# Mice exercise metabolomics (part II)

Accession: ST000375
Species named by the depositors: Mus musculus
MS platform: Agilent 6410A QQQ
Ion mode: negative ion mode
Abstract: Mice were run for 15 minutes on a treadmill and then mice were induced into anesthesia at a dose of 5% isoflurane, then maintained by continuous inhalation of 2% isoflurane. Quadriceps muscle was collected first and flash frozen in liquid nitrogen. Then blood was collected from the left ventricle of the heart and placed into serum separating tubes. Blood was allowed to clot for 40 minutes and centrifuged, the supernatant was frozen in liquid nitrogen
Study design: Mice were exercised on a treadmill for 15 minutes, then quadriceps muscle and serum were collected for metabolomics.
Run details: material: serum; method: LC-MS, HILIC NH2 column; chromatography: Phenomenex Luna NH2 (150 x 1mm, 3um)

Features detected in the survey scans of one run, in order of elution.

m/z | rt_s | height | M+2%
363.059 | 1097 | 1.0e3 | -
501.267 | 1097 | 7.6e2 | -
265.151 | 1097 | 7.1e2 | -
433.298 | 1098 | 1.1e3 | -
59.017 | 1098 | 8.9e2 | -
488.279 | 1098 | 8.3e2 | -
384.973 | 1099 | 9.9e2 | -
314.973 | 1099 | 7.5e2 | -
508.952 | 1101 | 2.3e3 | -
533.951 | 1101 | 7.4e2 | -
195.911 | 1101 | 7.4e2 | -
455.974 | 1102 | 2.7e3 | -
534.947 | 1102 | 1.8e3 | -
437.965 | 1102 | 1.4e3 | -
638.077 | 1102 | 1.4e3 | -
516.939 | 1102 | 1.4e3 | -
472.932 | 1102 | 1.1e3 | -
542.933 | 1102 | 1.0e3 | -
249.041 | 1102 | 9.4e2 | -
176.900 | 1102 | 7.7e2 | -
490.949 | 1102 | 7.2e2 | -
312.978 | 1103 | 2.8e3 | -
138.987 | 1103 | 1.1e3 | -
278.034 | 1103 | 7.2e2 | -
354.978 | 1104 | 1.9e3 | -
378.000 | 1104 | 1.7e3 | -
464.958 | 1104 | 1.5e3 | -
376.946 | 1104 | 1.2e3 | -
420.950 | 1104 | 1.0e3 | -
595.007 | 1105 | 2.7e3 | -
617.999 | 1105 | 1.7e3 | -
696.972 | 1105 | 1.5e3 | -
283.008 | 1105 | 1.1e3 | -
616.970 | 1105 | 1.0e3 | -
596.978 | 1105 | 8.8e2 | -
712.927 | 1105 | 7.4e2 | -
193.057 | 1105 | 7.1e2 | -
849.049 | 1106 | 2.1e3 | -
342.975 | 1106 | 2.0e3 | -
354.001 | 1106 | 1.9e3 | -
